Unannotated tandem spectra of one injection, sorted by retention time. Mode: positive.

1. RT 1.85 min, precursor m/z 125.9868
m/z | intensidade
84.9587 | 999
103.0061 | 92
115.0493 | 236
115.1389 | 169
115.9980 | 280

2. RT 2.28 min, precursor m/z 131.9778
m/z | intensidade
86.0972 | 242
109.1002 | 36
113.9642 | 999
122.0222 | 254

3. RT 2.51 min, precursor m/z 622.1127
m/z | intensidade
228.9041 | 362
247.9256 | 287
274.7582 | 337
287.9488 | 425
289.9392 | 712
290.9556 | 462
311.9345 | 799
351.9684 | 624
371.9630 | 312
373.9748 | 475
415.9861 | 412
433.9763 | 537
477.9797 | 986
498.9549 | 262
539.9933 | 999
541.3523 | 212

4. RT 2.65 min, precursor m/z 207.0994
m/z | intensidade
158.1836 | 116
166.0909 | 99
167.0171 | 76
207.0956 | 999

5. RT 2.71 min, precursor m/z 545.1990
m/z | intensidade
311.8361 | 44
383.1377 | 140
537.1788 | 37
545.1996 | 999

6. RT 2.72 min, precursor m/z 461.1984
m/z | intensidade
96.6002 | 39
452.6983 | 181
461.1967 | 999

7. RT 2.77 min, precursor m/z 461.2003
m/z | intensidade
186.0006 | 114
329.1527 | 127
461.1967 | 999

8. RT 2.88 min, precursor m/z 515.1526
m/z | intensidade
286.1097 | 214
305.0592 | 196
515.1517 | 999

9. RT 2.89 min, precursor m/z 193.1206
m/z | intensidade
105.0683 | 110
108.9612 | 153
133.0655 | 302
147.0673 | 171
152.9742 | 122
161.0583 | 309
167.9563 | 140
193.1193 | 999

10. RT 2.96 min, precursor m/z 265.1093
m/z | intensidade
145.0565 | 166
155.0591 | 174
161.0597 | 159
169.0739 | 100
173.0605 | 925
190.0609 | 670
190.1965 | 96
190.9979 | 133
202.0666 | 226
205.0861 | 999
223.0975 | 174
227.9548 | 63
236.0026 | 159

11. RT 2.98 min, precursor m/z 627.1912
m/z | intensidade
85.0711 | 41
177.0498 | 180
191.0665 | 148
195.0301 | 56
303.0419 | 106
303.0891 | 999
345.1024 | 118
441.1245 | 100
449.1439 | 118
463.1335 | 30
481.1499 | 89
545.2817 | 77

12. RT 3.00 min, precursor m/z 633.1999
m/z | intensidade
169.0428 | 187
331.0986 | 999
365.1127 | 215
624.5132 | 48
627.6270 | 191

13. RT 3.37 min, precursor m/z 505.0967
m/z | intensidade
286.0048 | 65
287.0538 | 999
288.0577 | 152
297.0528 | 40
505.0984 | 250

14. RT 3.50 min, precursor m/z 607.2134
m/z | intensidade
219.9964 | 150
220.8464 | 175
410.1428 | 188
411.1266 | 75
607.2145 | 999

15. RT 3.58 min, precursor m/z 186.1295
m/z | intensidade
75.0251 | 59
92.1147 | 23
99.0600 | 64
145.0984 | 149
149.9626 | 92
163.0057 | 83
163.1131 | 999
186.1280 | 131

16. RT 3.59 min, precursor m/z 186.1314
m/z | intensidade
100.0477 | 171
123.1184 | 118
145.1067 | 72
157.0282 | 130
163.0385 | 105
163.1143 | 999
181.1268 | 220
183.0515 | 82
186.1292 | 358

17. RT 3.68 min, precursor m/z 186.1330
m/z | intensidade
99.0581 | 75
127.0941 | 127
144.9968 | 82
145.1021 | 107
163.1149 | 999
165.1473 | 67
181.0106 | 38
181.1236 | 191
183.1297 | 42
186.1291 | 915

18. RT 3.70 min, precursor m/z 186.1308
m/z | intensidade
99.0620 | 140
127.0918 | 85
135.0835 | 219
138.9145 | 96
144.0527 | 125
145.1032 | 110
163.1168 | 999
163.9614 | 56
164.1192 | 129
181.1282 | 162
181.2058 | 42
186.1304 | 270

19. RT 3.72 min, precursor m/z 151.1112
m/z | intensidade
109.0647 | 999
109.8886 | 50
123.0828 | 340
128.0167 | 96
137.0532 | 34
151.1131 | 699

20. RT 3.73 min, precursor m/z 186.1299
m/z | intensidade
77.0060 | 133
96.9913 | 35
99.0599 | 120
126.0651 | 128
127.0917 | 116
145.1049 | 310
162.9674 | 86
163.1127 | 999
163.1578 | 20
164.2006 | 32
181.1253 | 49
186.1332 | 73

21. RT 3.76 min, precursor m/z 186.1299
m/z | intensidade
75.0301 | 106
102.9335 | 102
127.0917 | 161
145.0985 | 156
162.1107 | 99
162.9724 | 85
163.1155 | 999
165.1879 | 68
181.1270 | 322
181.1654 | 101
186.1304 | 151

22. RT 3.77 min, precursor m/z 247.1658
m/z | intensidade
124.0893 | 999
135.0451 | 200
163.0384 | 75
191.0004 | 88
209.0060 | 183
212.9851 | 132
227.0220 | 129
228.2847 | 47
237.0876 | 152
240.9972 | 180

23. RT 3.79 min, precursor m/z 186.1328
m/z | intensidade
107.0521 | 30
121.0687 | 50
127.0948 | 135
144.9102 | 40
145.1046 | 192
163.1139 | 999
174.9581 | 35
181.1213 | 126

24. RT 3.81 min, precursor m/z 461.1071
m/z | intensidade
176.0485 | 467
258.0480 | 616
301.0687 | 317
461.1045 | 999

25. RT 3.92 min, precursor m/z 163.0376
m/z | intensidade
89.0401 | 157
135.0469 | 311
163.0387 | 999

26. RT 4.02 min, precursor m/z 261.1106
m/z | intensidade
205.0757 | 160
241.1639 | 144
261.1126 | 999

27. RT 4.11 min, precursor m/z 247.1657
m/z | intensidade
124.0853 | 999
149.0946 | 166
163.0232 | 232
186.0952 | 54

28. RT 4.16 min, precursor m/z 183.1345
m/z | intensidade
72.0823 | 241
109.9886 | 322
125.0781 | 144
131.9763 | 199
141.9573 | 686
156.1392 | 999
157.1352 | 68
159.9659 | 487
177.9845 | 224
180.9112 | 262
180.9888 | 237

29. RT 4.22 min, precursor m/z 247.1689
m/z | intensidade
69.9598 | 206
124.0862 | 999
148.0841 | 143

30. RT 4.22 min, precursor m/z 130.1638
m/z | intensidade
79.9380 | 999
127.7942 | 948

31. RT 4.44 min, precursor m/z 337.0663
m/z | intensidade
156.3861 | 108
262.6783 | 128
337.0631 | 999

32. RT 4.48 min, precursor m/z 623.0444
m/z | intensidade
222.0947 | 189
332.0584 | 41
493.9979 | 119
623.0439 | 999

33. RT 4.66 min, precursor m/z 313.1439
m/z | intensidade
178.9623 | 99
178.9995 | 66
179.0314 | 176
187.0758 | 83
225.0945 | 107
242.1223 | 113
243.0977 | 113
285.1492 | 69
313.1458 | 999

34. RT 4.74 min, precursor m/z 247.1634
m/z | intensidade
124.0850 | 999
148.0888 | 143
165.1188 | 112
189.1175 | 143
247.1652 | 479

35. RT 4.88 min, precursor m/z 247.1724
m/z | intensidade
124.0862 | 999
129.0287 | 157
148.0832 | 215
206.1363 | 113

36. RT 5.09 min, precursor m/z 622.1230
m/z | intensidade
252.9310 | 428
267.9439 | 296
274.9347 | 746
285.9488 | 472
351.9613 | 362
373.9713 | 220
415.9581 | 176
476.0359 | 560
477.9724 | 604
534.0188 | 582
540.0074 | 999
561.4767 | 187

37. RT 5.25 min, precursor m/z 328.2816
m/z | intensidade
111.1173 | 226
229.1595 | 171
268.0776 | 613
270.8374 | 120
296.0669 | 683
310.2054 | 387
313.0726 | 85
322.8098 | 221
328.2803 | 999

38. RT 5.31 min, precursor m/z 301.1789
m/z | intensidade
81.0706 | 295
173.0909 | 207
175.0660 | 281
178.0748 | 251
180.0913 | 271
185.0768 | 236
187.0754 | 266
205.1281 | 915
217.1255 | 999
227.1807 | 256
229.1596 | 315
231.0957 | 497
236.7785 | 330
245.2219 | 281
260.2513 | 310
266.1598 | 285
272.0329 | 275
283.1714 | 256

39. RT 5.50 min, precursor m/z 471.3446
m/z | intensidade
123.0454 | 105
123.1204 | 123
147.1178 | 113
179.1735 | 261
201.1600 | 163
213.1634 | 291
241.1606 | 118
259.1692 | 294
284.8397 | 93
295.2002 | 196
299.1985 | 120
309.2223 | 133
367.2652 | 153
430.3388 | 90
437.3434 | 321
438.3474 | 148
453.3408 | 85
471.3416 | 999

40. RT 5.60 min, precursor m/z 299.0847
m/z | intensidade
85.1003 | 26
107.1159 | 25
167.0314 | 43
176.8063 | 18
179.1348 | 21
215.1053 | 14
226.0614 | 14
227.0758 | 18
229.1235 | 21
241.0475 | 80
255.0722 | 27
256.0735 | 259
284.0671 | 264
299.0890 | 999

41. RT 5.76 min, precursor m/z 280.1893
m/z | intensidade
224.1283 | 739
224.1767 | 145
280.1913 | 999

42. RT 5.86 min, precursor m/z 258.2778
m/z | intensidade
85.1025 | 425
212.9617 | 246
256.4678 | 80
258.2774 | 999

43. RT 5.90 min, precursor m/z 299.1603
m/z | intensidade
149.0361 | 58
149.0579 | 79
177.0891 | 200
184.9549 | 103
191.0991 | 154
256.1462 | 124
281.1809 | 64
284.0818 | 182
299.1595 | 999

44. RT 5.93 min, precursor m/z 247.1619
m/z | intensidade
124.0867 | 999
165.0527 | 39
196.0282 | 33
206.1364 | 113
213.1118 | 290
240.1126 | 96

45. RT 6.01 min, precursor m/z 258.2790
m/z | intensidade
71.0833 | 511
198.1100 | 999

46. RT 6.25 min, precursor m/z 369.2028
m/z | intensidade
173.0807 | 127
323.2061 | 179
369.2062 | 999

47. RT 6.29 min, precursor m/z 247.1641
m/z | intensidade
124.0897 | 999
124.1595 | 36
206.1420 | 38
208.9860 | 61
247.1655 | 102

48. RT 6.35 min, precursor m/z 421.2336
m/z | intensidade
145.1019 | 124
257.1434 | 119
376.1652 | 116
397.9836 | 103
399.1187 | 52
421.2346 | 999

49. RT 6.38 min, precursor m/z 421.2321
m/z | intensidade
107.0872 | 403
119.0518 | 880
167.0841 | 999

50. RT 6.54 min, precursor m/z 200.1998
m/z | intensidade
83.0843 | 124
97.0913 | 164
115.9790 | 153
182.1893 | 144
184.9285 | 158
200.2011 | 999

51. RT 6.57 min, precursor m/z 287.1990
m/z | intensidade
149.0972 | 275
161.0572 | 95
165.0859 | 170
175.0742 | 187
191.1078 | 141
194.0044 | 49
205.1201 | 743
217.1288 | 324
245.1570 | 242
287.1973 | 999

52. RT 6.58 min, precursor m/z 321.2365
m/z | intensidade
81.0672 | 44
107.0832 | 124
321.2400 | 999

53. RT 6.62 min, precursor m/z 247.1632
m/z | intensidade
124.0859 | 999
124.1108 | 80
148.0830 | 141
217.1279 | 50

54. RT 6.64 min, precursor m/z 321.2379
m/z | intensidade
105.0683 | 804
263.2068 | 999

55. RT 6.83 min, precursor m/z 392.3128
m/z | intensidade
192.1312 | 292
206.1532 | 108
220.1643 | 179
221.1713 | 288
232.1698 | 189
236.1640 | 245
264.1851 | 236
365.2300 | 160
374.3051 | 236
392.3119 | 999

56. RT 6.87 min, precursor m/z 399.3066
m/z | intensidade
174.1388 | 105
245.1069 | 77
261.1855 | 91
280.1855 | 54
399.3012 | 999

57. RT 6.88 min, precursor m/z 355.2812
m/z | intensidade
168.1109 | 137
189.1067 | 102
332.3282 | 165
355.2825 | 999

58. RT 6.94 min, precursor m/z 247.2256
m/z | intensidade
107.0584 | 113
124.0871 | 999
124.1108 | 89
145.0732 | 91

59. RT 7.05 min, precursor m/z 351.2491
m/z | intensidade
305.2466 | 150
347.2844 | 95
351.2516 | 999

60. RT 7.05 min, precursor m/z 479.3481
m/z | intensidade
115.0792 | 229
116.8173 | 195
479.3435 | 999

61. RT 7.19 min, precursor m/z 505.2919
m/z | intensidade
307.1622 | 999
308.1710 | 346
318.1761 | 260
353.1677 | 779
503.4403 | 236

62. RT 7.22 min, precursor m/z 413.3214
m/z | intensidade
410.6223 | 101
413.3192 | 999

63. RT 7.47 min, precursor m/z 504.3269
m/z | intensidade
255.1393 | 102
444.3076 | 354
504.3306 | 999

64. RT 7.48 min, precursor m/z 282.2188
m/z | intensidade
136.1171 | 40
198.1268 | 122
224.1142 | 75
282.2219 | 999

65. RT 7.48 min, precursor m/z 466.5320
m/z | intensidade
295.1552 | 127
373.2103 | 113
389.1656 | 160
466.5352 | 999

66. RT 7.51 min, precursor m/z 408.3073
m/z | intensidade
81.0189 | 452
89.0441 | 89
113.8671 | 132
122.0576 | 112
146.0039 | 89
164.0981 | 159
165.0732 | 132
178.1203 | 126
194.1153 | 112
215.1817 | 107
221.1718 | 118
236.1583 | 483
248.1638 | 151
250.1770 | 999
250.9746 | 85
266.1692 | 343
294.1556 | 101
406.2923 | 80

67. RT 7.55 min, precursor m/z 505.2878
m/z | intensidade
97.0637 | 152
139.9754 | 46
147.1107 | 228
307.1663 | 247
307.1861 | 333
353.1737 | 465
373.1830 | 112
445.1458 | 63
487.3045 | 92
505.2914 | 999

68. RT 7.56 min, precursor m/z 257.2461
m/z | intensidade
71.0832 | 14
85.1024 | 100
95.0917 | 61
99.0776 | 52
101.0623 | 46
103.0747 | 44
109.1001 | 19
111.0838 | 12
149.1284 | 34
149.1745 | 28
163.1576 | 45
173.1510 | 46
180.0325 | 22
181.1626 | 34
257.2447 | 999

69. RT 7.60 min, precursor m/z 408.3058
m/z | intensidade
94.0247 | 129
109.0172 | 75
136.0682 | 93
138.0581 | 93
178.1168 | 168
179.1216 | 73
208.0443 | 61
221.1694 | 168
236.1643 | 498
236.2202 | 61
237.1794 | 78
249.1633 | 62
250.1745 | 999
250.2345 | 123
253.1613 | 62
266.1736 | 448
362.3012 | 221
362.3484 | 86

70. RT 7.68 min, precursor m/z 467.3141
m/z | intensidade
217.1341 | 999
465.1084 | 637

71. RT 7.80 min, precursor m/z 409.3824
m/z | intensidade
109.1045 | 183
118.0109 | 346
133.1002 | 240
147.1229 | 207
159.1128 | 230
164.1702 | 43
166.0656 | 130
257.2361 | 288
283.2354 | 135
285.2632 | 120
339.3105 | 159
409.3781 | 999

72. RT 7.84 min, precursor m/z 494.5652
m/z | intensidade
494.5675 | 999
494.6115 | 293
494.6568 | 85

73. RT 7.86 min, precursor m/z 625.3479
m/z | intensidade
255.1487 | 45
306.1610 | 209
341.1804 | 381
343.1883 | 93
625.3527 | 999

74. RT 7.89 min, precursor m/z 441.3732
m/z | intensidade
105.0767 | 80
109.1046 | 60
119.0955 | 70
131.0806 | 73
161.1280 | 72
163.1444 | 159
175.1467 | 160
191.1767 | 79
193.1609 | 76
201.1607 | 69
229.1963 | 79
271.2047 | 75
301.2903 | 44
344.1397 | 59
422.6833 | 40
423.3586 | 300
435.0171 | 37
441.3759 | 999

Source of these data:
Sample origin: Rosmarinus officinalis
Mass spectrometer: Maxis II qTOF
Setting: plant zone 2
Material: stem
Method: Maxis II qTOF
Title: Rosmarinus officinalis - Rosemary plant - 3D molecular cartography
